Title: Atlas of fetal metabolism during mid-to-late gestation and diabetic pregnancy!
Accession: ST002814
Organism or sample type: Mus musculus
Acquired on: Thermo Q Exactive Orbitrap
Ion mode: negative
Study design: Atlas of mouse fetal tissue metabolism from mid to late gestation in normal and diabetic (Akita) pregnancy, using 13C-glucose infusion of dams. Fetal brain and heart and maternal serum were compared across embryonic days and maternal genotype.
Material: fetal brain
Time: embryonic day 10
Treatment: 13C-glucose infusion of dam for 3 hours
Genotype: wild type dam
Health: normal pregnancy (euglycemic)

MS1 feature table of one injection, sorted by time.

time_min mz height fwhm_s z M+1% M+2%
24.61 182.8969 1.0e5 40 - - -
24.61 94.9891 2.2e4 131 - - -
24.61 166.0763 2.0e4 109 - - -
24.61 324.9094 1.3e4 239 - - -
24.61 439.8747 1.2e4 137 - - -
24.61 271.2274 9.4e3 123 - - -
24.67 379.9081 1.7e4 144 - - -
24.67 182.9468 1.5e4 36 - - -
24.73 182.9346 1.0e5 47 - - -
24.73 183.0304 7.7e4 44 - - -
24.73 242.9605 3.3e4 183 - - -
24.73 480.8637 1.2e4 173 - - -
24.85 424.9118 1.0e4 98 - - -
24.91 241.9643 1.9e4 187 - - -
25.04 183.0278 1.1e5 36 - - -
25.04 185.0280 3.6e4 72 - - -
25.04 182.9003 3.1e4 29 - - -
25.04 79.9555 2.2e4 51 - - -
25.04 166.0458 1.5e4 80 - - -
25.04 109.0029 1.1e4 47 - - -
25.04 97.0393 1.0e4 104 - - -
25.09 302.9274 2.6e4 177 - - -
25.09 169.1220 1.1e4 158 - - -
25.09 216.9641 9.6e3 151 - - -
25.15 184.8934 3.7e4 183 - - -
25.15 182.9960 2.7e4 141 - - -
25.15 165.9961 2.3e4 207 - - -
25.15 167.0526 1.8e4 69 - - -
25.15 155.0895 1.2e4 208 - - -
25.15 94.9823 1.0e4 29 - - -
25.22 182.8974 1.2e5 36 - - -
25.33 184.9890 3.0e4 50 - - -
25.33 184.9513 2.6e4 83 - - -
25.33 166.0777 2.0e4 36 - - -
25.45 182.9545 8.6e4 339 - - -
25.63 166.0459 1.6e4 85 - - -
25.75 166.1112 2.0e4 147 - - -
25.75 144.1097 9.5e3 222 - - -
25.81 165.9979 1.6e4 54 - - -
25.81 94.9552 1.3e4 57 - - -
25.87 94.9916 2.9e4 32 - - -
25.93 79.9555 2.5e4 46 - - -
25.93 184.9684 1.8e4 75 - - -
25.93 277.1834 9.5e3 142 - - -
25.93 201.1122 9.4e3 144 - - -
25.99 183.0265 5.7e4 21 - - -
26.05 166.0312 1.8e4 50 - - -
26.11 166.0777 2.2e4 56 - - -
26.11 148.9512 1.8e4 25 - - -
26.11 167.0523 1.6e4 32 - - -
26.11 182.9254 1.1e4 36 - - -
26.16 182.8986 9.4e4 43 - - -
26.16 182.9380 8.0e4 29 - - -
26.16 184.9886 3.5e4 32 - - -
26.16 184.9369 3.3e4 88 - - -
26.16 182.9816 1.9e4 46 - - -
26.23 106.0396 1.7e4 46 - - -
26.28 183.0284 1.1e5 39 - - -
26.28 166.1091 2.3e4 53 - - -
26.34 182.9971 3.3e4 99 - - -
26.41 184.8918 3.1e4 42 - - -
26.41 167.0525 1.8e4 39 - - -
26.41 271.2273 1.1e4 67 - - -
26.46 248.5811 9.4e3 154 - - -
26.70 182.9459 2.5e4 38 - - -
26.70 133.0645 9.6e3 193 - - -
26.81 267.1597 9.7e3 224 - - -
26.87 184.9513 2.7e4 91 - - -
26.87 166.0460 1.9e4 56 - - -
26.98 182.8944 2.8e4 21 - - -
26.98 167.0524 1.7e4 21 - - -
27.04 79.9555 2.6e4 66 - - -
27.16 182.9816 2.1e4 39 - - -
27.22 183.0297 1.1e5 66 - - -
27.22 166.0463 1.9e4 66 - - -
27.39 185.0284 3.6e4 59 - - -
27.45 182.9302 4.1e4 52 - - -
27.74 166.1115 1.8e4 46 - - -
